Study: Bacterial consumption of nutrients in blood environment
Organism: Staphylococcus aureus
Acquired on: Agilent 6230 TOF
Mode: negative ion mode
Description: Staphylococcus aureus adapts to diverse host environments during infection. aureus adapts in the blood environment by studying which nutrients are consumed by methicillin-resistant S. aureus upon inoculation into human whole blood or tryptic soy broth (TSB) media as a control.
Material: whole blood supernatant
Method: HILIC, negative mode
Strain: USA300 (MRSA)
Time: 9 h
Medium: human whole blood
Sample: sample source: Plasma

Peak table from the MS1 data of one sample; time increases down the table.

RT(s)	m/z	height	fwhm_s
498	774.801	9.0e3	97
498	848.760	6.1e3	80
498	306.917	5.9e3	96
499	992.730	1.1e4	104
499	526.856	6.4e3	132
500	322.895	6.0e3	20
501	1022.698	7.8e3	9
501	1038.003	6.5e3	18
502	874.749	7.5e3	36
503	773.797	8.1e3	106
504	722.805	8.2e3	16
504	136.988	6.7e3	7
504	670.808	6.0e3	63
505	746.485	1.9e4	197
505	1144.681	6.3e3	85
505	925.747	6.0e3	92
507	1060.717	9.8e3	96
507	1026.715	5.9e3	74
507	145.970	5.8e3	6
508	706.815	8.9e3	89
508	898.738	7.9e3	74
508	1119.708	7.3e3	83
508	654.815	7.1e3	17
508	916.740	6.6e3	49
509	704.805	3.0e4	108
509	334.922	8.1e3	75
509	486.869	8.1e3	117
510	662.829	1.1e4	121
510	111.856	7.7e3	17
511	746.790	1.2e4	100
511	594.843	7.5e3	135
511	712.786	5.8e3	31
512	1008.705	8.4e3	92
512	858.761	7.8e3	47
512	1076.694	7.2e3	93
512	738.794	7.2e3	87
512	1102.700	6.5e3	77
513	856.755	1.8e4	100
513	220.935	6.1e3	11
514	1022.700	7.6e3	6
515	678.803	9.9e3	91
516	638.827	9.7e3	78
516	266.933	8.5e3	77
518	940.669	1.6e4	15
518	254.906	6.6e3	11
519	939.636	2.4e4	23
519	941.656	9.8e3	13
519	90.127	7.0e3	7
520	1021.626	1.1e4	10
520	279.072	7.1e3	11
520	302.004	6.5e3	22
520	178.842	6.4e3	16
520	232.027	6.0e3	10
521	112.038	1.5e4	31
521	390.880	6.5e3	92
522	182.987	8.5e3	101
522	145.974	7.3e3	40
522	198.009	6.0e3	29
522	1160.649	5.9e3	23
522	890.741	5.9e3	76
523	197.960	1.4e4	54
523	136.986	1.1e4	41
523	762.765	9.4e3	60
523	554.857	8.3e3	113
523	111.862	7.9e3	20
523	164.037	6.2e3	14
524	170.944	8.8e3	54
524	654.806	6.7e3	13
524	198.013	6.2e3	28
526	254.903	7.1e3	5
526	857.759	6.6e3	86
528	830.752	7.9e3	78
529	764.781	7.1e3	23
529	848.744	6.4e3	13
530	705.810	8.1e3	106
530	722.793	7.7e3	22
530	846.730	7.5e3	58
530	322.892	6.6e3	48
530	780.771	6.6e3	56
531	132.866	7.9e3	70
531	738.776	7.0e3	12
531	210.968	5.9e3	25
532	788.767	2.3e4	97
532	940.691	1.3e4	6
532	212.958	9.9e3	35
532	696.799	7.0e3	19
533	636.818	2.9e4	107
533	610.817	8.2e3	78
533	712.776	6.5e3	29
533	334.924	6.0e3	16
534	542.830	6.6e3	71
534	238.931	6.5e3	50
534	176.842	6.2e3	62
535	694.778	8.7e3	66
535	474.842	6.9e3	58
536	940.694	1.1e4	7
536	722.780	9.4e3	20
536	670.784	6.0e3	7
536	213.936	5.8e3	6
537	1024.681	8.7e3	50
538	806.759	8.8e3	167
538	721.785	6.5e3	55
538	220.940	5.9e3	24
539	418.882	9.2e3	185
539	1092.665	6.5e3	52
539	822.738	6.2e3	21
539	653.798	6.1e3	109
541	568.830	2.9e4	110
541	778.739	9.3e3	50
541	502.844	8.7e3	152
541	1038.006	7.4e3	47
541	406.856	6.9e3	49
542	652.792	2.6e4	86
542	720.779	2.4e4	67
542	804.739	2.0e4	52
542	956.689	1.1e4	29
542	570.832	8.2e3	73
542	890.701	8.0e3	66
542	794.716	7.7e3	114
542	728.743	7.3e3	17
543	872.728	1.4e4	56
543	654.793	1.0e4	91
543	1040.644	6.3e3	42
544	500.843	2.9e4	108
544	198.945	1.1e4	28
544	254.905	6.2e3	21
545	888.700	1.3e4	75
545	738.754	1.0e4	76
545	145.970	1.0e4	23
545	253.094	9.7e3	33
545	1124.605	6.6e3	56
545	220.937	6.2e3	9
546	820.714	1.8e4	53
546	770.724	6.4e3	11
546	796.721	6.4e3	127
547	668.766	2.5e4	64
547	736.753	2.3e4	68
547	940.651	1.1e4	26
547	586.805	9.5e3	75
547	1058.623	6.8e3	49
548	972.663	9.9e3	62
548	862.694	7.0e3	42
548	744.717	6.4e3	9
549	516.817	3.1e4	60
549	1017.656	2.3e4	17
549	754.729	1.1e4	52
549	812.699	6.0e3	11
550	584.804	2.6e4	78
550	1021.605	1.1e4	10
550	822.715	9.9e3	62
550	810.688	7.8e3	32
550	990.640	6.9e3	51
550	821.717	6.9e3	62
550	86.989	6.3e3	10
551	302.003	7.7e3	33
552	670.766	1.2e4	58
552	434.856	1.1e4	77
552	332.992	8.2e3	11
552	506.791	7.0e3	70
552	894.658	6.1e3	58
553	760.694	5.9e3	33
555	904.676	1.3e4	47
556	600.778	2.7e4	50
556	296.881	2.6e4	45
556	768.702	1.6e4	35
556	90.131	8.9e3	20
556	702.735	7.0e3	18
556	207.086	6.9e3	56
556	1072.601	6.4e3	39
557	920.654	1.3e4	46
557	1022.598	9.9e3	22
557	726.728	8.8e3	78
557	828.677	7.3e3	52
558	836.689	1.7e4	40
558	988.637	9.8e3	46
558	1056.622	7.4e3	37
558	786.690	7.1e3	23
559	301.062	1.2e4	78
559	366.868	1.1e4	51
559	450.829	1.0e4	48
559	331.002	8.8e3	44
559	1004.614	7.5e3	38
559	753.732	7.3e3	50
559	674.717	6.9e3	28
559	758.682	6.2e3	21
559	868.650	6.2e3	31
560	532.791	2.0e4	43
560	380.842	1.7e4	40
560	616.752	1.5e4	41
560	602.779	1.1e4	51
560	838.693	1.0e4	51
560	534.791	9.0e3	39
560	744.714	6.7e3	38
560	382.842	6.5e3	46
560	354.841	6.4e3	64
560	548.767	6.3e3	43
560	896.655	6.2e3	7
561	448.830	2.8e4	48
561	686.744	1.1e4	47
561	878.674	6.8e3	35
561	837.694	6.2e3	48
561	1074.601	5.9e3	32
562	302.999	2.1e4	76
562	518.817	1.1e4	64
562	282.906	1.0e4	61
562	464.805	1.0e4	39
562	906.677	9.8e3	43
562	90.126	8.5e3	8
562	618.755	7.6e3	37
562	936.629	7.3e3	29
562	737.757	6.6e3	80
562	438.804	6.4e3	61
562	870.658	5.8e3	34
563	752.727	2.2e4	47
563	700.716	1.1e4	34
563	852.665	1.1e4	34
563	770.708	9.9e3	40
563	784.679	9.7e3	32
563	214.918	8.8e3	22
563	922.656	8.5e3	40
563	854.674	7.7e3	42
563	590.754	7.1e3	61
563	1006.619	6.5e3	33
563	962.644	6.0e3	59
563	934.617	5.9e3	27
564	154.975	1.1e4	16
564	702.727	7.2e3	39
564	786.699	6.5e3	23
566	684.740	2.2e4	44
566	658.741	1.0e4	66
566	332.992	8.5e3	25
566	742.704	8.2e3	57
566	933.603	7.5e3	31
566	220.939	6.9e3	19
567	1021.602	1.0e4	8
567	234.099	7.6e3	11
567	298.881	7.3e3	42
567	826.668	6.7e3	28
568	669.773	6.9e3	71
569	198.946	1.4e4	66
569	812.695	7.4e3	61
570	1037.994	7.0e3	13
571	120.927	8.0e3	123
571	214.919	7.9e3	9
572	301.068	1.1e4	19
573	118.930	1.5e4	141
574	181.977	8.1e3	15
574	974.663	5.9e3	39
575	223.082	9.3e3	15
576	145.967	1.1e4	18
576	350.895	8.9e3	106
577	496.906	5.9e3	15
578	269.089	1.2e4	20
578	428.919	8.3e3	14
578	362.940	6.5e3	80
578	498.914	6.0e3	109
579	239.016	2.6e4	16
579	276.973	1.1e4	14
579	412.946	5.9e3	18
580	344.961	8.9e3	17
580	211.081	7.4e3	81
580	580.868	7.3e3	13
580	360.932	6.4e3	11
580	732.814	6.4e3	14
580	512.880	6.1e3	10
580	177.061	5.8e3	20
581	260.997	9.3e3	16
581	223.078	9.3e3	11
586	340.232	7.7e3	70
586	810.694	7.3e3	37
586	270.879	7.3e3	126
587	581.525	1.0e4	136
587	250.128	8.6e3	21
587	574.779	8.5e3	105
588	218.936	2.6e4	10
588	269.088	9.7e3	10
588	422.829	8.8e3	100
589	105.960	7.3e3	232
589	576.777	6.3e3	69
589	193.082	6.1e3	10
590	616.759	6.1e3	24
591	722.778	6.7e3	107
591	152.996	6.3e3	16
591	561.393	5.9e3	158
592	198.012	9.6e3	25
592	265.939	7.9e3	63
592	331.080	6.3e3	9
592	878.676	5.9e3	29
593	515.388	7.1e3	92
594	1022.603	9.0e3	6
594	778.738	6.8e3	37
594	1024.671	6.1e3	8
594	177.062	6.1e3	10
595	302.000	5.8e3	20
596	449.268	6.4e3	108
597	331.077	6.1e3	9
598	181.979	1.4e4	21
598	710.752	8.9e3	87
598	196.024	6.4e3	45
599	145.968	2.0e4	17
599	194.100	1.2e4	57
599	220.942	1.0e4	10
599	312.169	7.3e3	40
600	570.832	6.8e3	103
601	788.765	1.2e4	42
601	490.817	9.8e3	85
601	256.129	6.9e3	13
601	940.683	5.9e3	18
602	265.937	7.4e3	7
602	728.733	6.5e3	100
602	425.079	6.0e3	15
602	580.383	5.9e3	78
602	492.816	5.9e3	59
603	403.263	2.4e4	143
603	182.986	1.0e4	11
603	856.748	6.3e3	37
603	214.006	6.2e3	28
603	862.702	5.8e3	38
604	213.938	1.9e4	25
604	642.766	8.2e3	115
607	301.068	1.5e4	105
608	1038.003	9.6e3	32
608	208.970	7.6e3	6
608	188.967	6.0e3	11
610	366.138	1.8e4	55
610	298.151	1.6e4	94
610	266.935	1.2e4	70
610	296.883	6.8e3	59
611	151.050	2.9e4	122
611	262.089	2.3e4	53
611	296.978	9.2e3	93
611	174.959	6.0e3	44
612	237.087	2.8e4	87
612	461.335	1.4e4	89
612	223.048	1.3e4	10
612	132.949	9.4e3	6
612	480.132	9.1e3	16
612	328.986	8.8e3	12
612	344.966	8.1e3	13
612	351.093	7.3e3	11
612	638.818	6.6e3	85
612	496.909	6.0e3	14
613	138.018	1.9e4	141
613	260.998	1.3e4	16
613	312.170	1.1e4	78
613	226.049	1.0e4	11
613	276.977	8.5e3	8
613	412.945	7.5e3	13
613	253.031	6.7e3	11
613	480.934	6.6e3	13
613	155.051	5.9e3	22
613	548.919	5.8e3	12
613	334.928	5.8e3	35
614	364.086	2.7e4	30
614	211.084	9.5e3	48
614	66.000	6.8e3	98
614	159.064	6.4e3	9
614	486.871	6.0e3	121
615	269.090	9.4e3	8
615	155.003	8.4e3	9
615	270.069	7.2e3	35
615	300.075	6.5e3	11
615	1065.926	6.1e3	79
616	339.226	2.4e4	116
616	177.064	8.9e3	63
616	322.084	6.6e3	18
617	649.512	2.3e4	76
617	240.088	1.6e4	130
617	207.087	1.0e4	22
617	256.952	7.5e3	28
617	214.006	7.4e3	18
617	313.089	6.1e3	20
618	242.021	8.5e3	66
618	226.052	8.5e3	7
618	747.490	7.5e3	186
618	214.956	7.3e3	22
618	650.857	5.8e3	28
619	196.024	6.6e3	30
619	458.869	6.6e3	26
619	193.084	6.4e3	30
619	706.802	6.3e3	84
620	253.092	1.5e4	35
620	250.118	1.1e4	7
620	223.042	1.1e4	10
620	404.266	9.7e3	109
620	517.256	8.7e3	83
620	710.757	7.7e3	68
620	522.321	7.2e3	47
620	560.804	6.1e3	106
620	848.733	5.8e3	22
621	814.472	2.0e4	61
621	176.045	1.5e4	129
621	575.327	1.3e4	72
621	111.862	1.1e4	19
621	497.303	7.6e3	53
621	629.381	6.3e3	68
622	338.867	9.9e3	117
623	145.973	2.4e4	108
624	186.917	1.2e4	142
624	262.909	7.5e3	47
